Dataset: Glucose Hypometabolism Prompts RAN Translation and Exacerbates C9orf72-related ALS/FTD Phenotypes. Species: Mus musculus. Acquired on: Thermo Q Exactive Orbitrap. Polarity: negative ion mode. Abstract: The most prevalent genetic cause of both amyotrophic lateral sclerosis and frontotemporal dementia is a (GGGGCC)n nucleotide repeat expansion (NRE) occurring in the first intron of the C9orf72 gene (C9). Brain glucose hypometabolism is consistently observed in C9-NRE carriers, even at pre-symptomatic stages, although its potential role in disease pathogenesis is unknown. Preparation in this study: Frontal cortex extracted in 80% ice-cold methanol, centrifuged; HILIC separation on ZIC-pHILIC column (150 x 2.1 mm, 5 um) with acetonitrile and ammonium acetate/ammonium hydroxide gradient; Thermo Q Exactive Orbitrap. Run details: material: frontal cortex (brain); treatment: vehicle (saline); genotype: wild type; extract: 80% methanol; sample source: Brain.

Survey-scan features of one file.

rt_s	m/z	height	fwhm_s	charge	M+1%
22	135.031	2.8e4	7	-	-
34	127.004	6.2e4	21	-	-
45	125.900	2.3e4	22	-	-
49	119.030	2.2e4	22	-	-
52	105.019	8.3e4	29	-	-
68	135.031	3.7e4	47	-	-
68	119.030	2.1e4	18	-	-
70	105.019	7.8e4	7	-	-
72	127.004	5.0e4	10	-	-
72	119.030	2.3e4	18	-	-
79	127.004	4.9e4	18	-	-
79	135.031	4.0e4	27	-	-
81	125.900	3.0e4	43	-	-
94	128.030	3.0e4	50	-	-
94	125.900	2.7e4	30	-	-
100	127.004	5.1e4	10	-	-
100	119.000	1.9e4	80	-	-
107	127.003	4.7e4	7	-	-
114	313.078	5.2e4	20	-	-
116	434.266	1.3e5	16	1	25
116	374.244	9.1e4	16	1	24
116	376.968	1.9e4	13	-	-
119	298.943	2.4e4	7	-	-
119	329.047	2.2e4	15	-	-
119	297.047	1.8e4	15	-	-
120	125.900	2.7e4	9	-	-
121	223.028	2.6e4	24	-	-
123	239.060	1.3e5	23	-	-
124	369.980	2.0e4	9	-	-
125	211.134	2.9e4	25	-	-
127	209.085	8.4e4	9	-	-
128	367.233	3.0e4	12	-	-
128	223.134	2.0e4	21	-	-
129	127.004	5.1e4	21	-	-
129	231.123	4.1e4	9	-	-
129	287.150	2.6e4	14	-	-
131	239.129	2.2e5	10	1	13
131	274.979	1.1e5	7	-	-
131	195.139	2.0e4	10	-	-
132	233.046	1.6e5	9	-	-
132	165.041	9.9e4	14	-	-
132	225.062	5.9e4	12	-	-
132	309.192	2.5e4	9	-	-
132	241.144	1.9e4	18	-	-
133	383.228	4.3e4	12	-	-
133	125.900	3.2e4	16	-	-
133	236.096	2.7e4	9	-	-
135	165.055	7.2e4	13	-	-
136	293.176	8.9e4	12	1	17
136	297.147	5.1e4	9	-	-
136	166.018	1.9e4	8	-	-
139	149.061	2.3e4	19	-	-
141	127.004	4.6e4	15	-	-
141	201.149	3.3e4	13	-	-
141	244.137	2.1e4	9	-	-
144	255.010	2.6e4	9	-	-
145	114.936	8.1e4	9	-	-
145	187.134	4.8e4	16	-	-
145	225.008	2.2e4	13	-	-
147	128.030	2.7e4	36	-	-
147	293.161	2.1e4	5	-	-
148	162.982	7.0e4	8	-	-
148	119.030	2.7e4	8	-	-
148	118.993	2.5e4	8	-	-
149	215.129	1.6e5	9	1	10
149	227.041	5.1e4	8	-	-
149	125.900	2.8e4	20	-	-
149	213.149	2.4e4	19	-	-
149	351.217	1.9e4	16	-	-
151	229.144	5.0e4	20	-	-
151	217.144	2.1e4	16	-	-
152	245.103	1.9e4	16	-	-
153	144.045	2.5e5	11	-	-
153	150.056	6.2e4	16	-	-
155	173.118	1.7e5	11	1	10
156	105.960	3.7e4	9	-	-
156	148.061	2.6e4	8	-	-
157	151.040	1.4e5	18	1	10
157	155.108	2.4e4	16	-	-
159	329.190	3.6e4	13	-	-
159	125.900	2.7e4	13	-	-
159	119.030	2.4e4	14	-	-
160	201.113	2.9e5	9	1	12
160	114.936	8.5e4	23	-	-
160	221.082	2.9e4	12	-	-
161	177.092	2.1e4	28	-	-
163	203.129	2.9e4	19	-	-
164	127.004	4.8e4	23	-	-
164	122.061	4.2e4	11	-	-
167	136.040	2.0e5	11	1	9
167	108.045	1.4e5	12	-	-
167	128.030	2.5e4	13	-	-
168	143.071	1.7e5	11	1	7
168	277.122	3.7e4	12	-	-
168	187.007	2.8e4	7	-	-
168	160.106	1.9e4	13	-	-
169	239.032	2.3e5	7	1	7
169	213.026	7.4e4	8	-	-
169	149.001	3.8e4	7	-	-
169	225.113	2.9e4	13	-	-
169	136.077	1.9e4	13	-	-
171	329.233	2.2e4	9	-	-
171	181.134	2.1e4	11	-	-
172	185.118	8.1e4	11	-	-
172	163.076	2.2e4	9	-	-
173	187.097	2.4e5	9	1	10
173	277.155	4.7e4	8	-	-
173	168.103	3.2e4	8	-	-
173	227.129	2.7e4	23	-	-
175	159.102	2.1e5	15	-	-
175	242.176	2.0e5	5	1	12
175	243.171	1.2e5	5	-	-
175	189.113	5.6e4	9	-	-
175	170.082	4.6e4	11	-	-
175	144.992	4.0e4	7	-	-
175	199.134	3.6e4	9	-	-
175	183.102	3.4e4	9	-	-
175	199.097	3.1e4	40	-	-
175	215.092	2.8e4	11	-	-
175	369.228	2.6e4	11	-	-
175	229.108	2.6e4	13	-	-
175	167.119	2.3e4	5	-	-
175	201.149	2.3e4	5	-	-
176	241.073	5.2e4	13	-	-
176	213.113	4.1e4	8	-	-
176	211.097	3.4e4	19	-	-
176	321.094	3.2e4	4	-	-
176	181.087	2.0e4	8	-	-
176	227.092	1.9e4	27	-	-
176	128.031	1.8e4	15	-	-
177	175.097	6.3e4	11	-	-
177	173.082	4.9e4	31	-	-
177	232.924	3.7e4	5	-	-
177	228.160	3.3e4	7	-	-
177	188.039	2.2e4	8	-	-
179	157.087	1.5e5	39	1	8
179	148.040	3.4e4	28	-	-
179	141.011	1.8e4	102	-	-
183	185.027	2.1e5	20	1	9
184	199.061	7.3e4	17	1	12
188	153.103	2.4e4	16	-	-
188	229.155	2.4e4	51	-	-
188	216.033	2.1e4	17	-	-
190	211.010	1.2e5	14	-	-
190	155.071	9.1e4	20	-	-
190	246.981	4.7e4	115	-	-
190	207.012	3.5e4	18	-	-
190	356.103	2.8e4	26	-	-
190	305.023	2.0e4	43	-	-
190	263.012	1.9e4	75	-	-
191	119.039	3.4e4	172	-	-
191	286.974	1.9e4	125	-	-
191	80.012	1.9e4	14	-	-
192	127.003	5.7e4	47	-	-
192	125.900	4.1e4	31	-	-
192	158.989	2.2e4	56	-	-
193	105.019	9.6e4	135	-	-
193	119.030	2.7e4	32	-	-
195	112.952	2.1e5	5	-	-
196	183.066	2.8e4	33	-	-
197	182.045	1.9e5	23	-	-
197	201.918	4.4e4	14	-	-
197	193.108	2.8e4	19	-	-
197	196.968	2.1e4	13	-	-
199	172.991	8.1e4	15	-	-
199	213.964	5.8e4	13	-	-
199	118.969	3.0e4	100	-	-
200	197.963	1.1e5	13	-	-
200	152.978	1.0e5	16	-	-
200	285.031	4.9e4	15	-	-
200	264.934	4.7e4	11	-	-
200	210.962	3.1e4	10	-	-
201	165.055	5.3e4	41	-	-
201	234.981	3.4e4	11	-	-
202	170.944	6.2e4	14	-	-
202	122.022	5.6e4	28	-	-
202	135.031	5.6e4	210	-	-
202	154.974	3.0e4	6	-	-
202	115.015	2.9e4	28	-	-
202	276.992	2.8e4	10	-	-
204	101.002	4.1e4	19	-	-
205	249.964	2.7e4	11	-	-
205	103.059	2.5e4	11	-	-
206	112.999	6.6e4	16	-	-
206	113.004	5.2e4	13	-	-
206	175.989	5.0e4	7	-	-
206	112.957	4.3e4	18	-	-
206	355.076	3.9e4	19	-	-
206	146.966	3.7e4	96	-	-
206	112.965	2.9e4	6	-	-
206	113.010	2.7e4	19	-	-
207	132.868	3.9e4	20	-	-
207	80.012	2.6e4	5	-	-
207	193.050	2.4e4	35	-	-
209	105.019	8.2e4	5	-	-
209	113.151	6.2e4	10	-	-
209	158.910	6.1e4	11	-	-
209	125.900	4.0e4	13	-	-
209	220.944	2.3e4	100	-	-
209	148.040	2.2e4	240	-	-
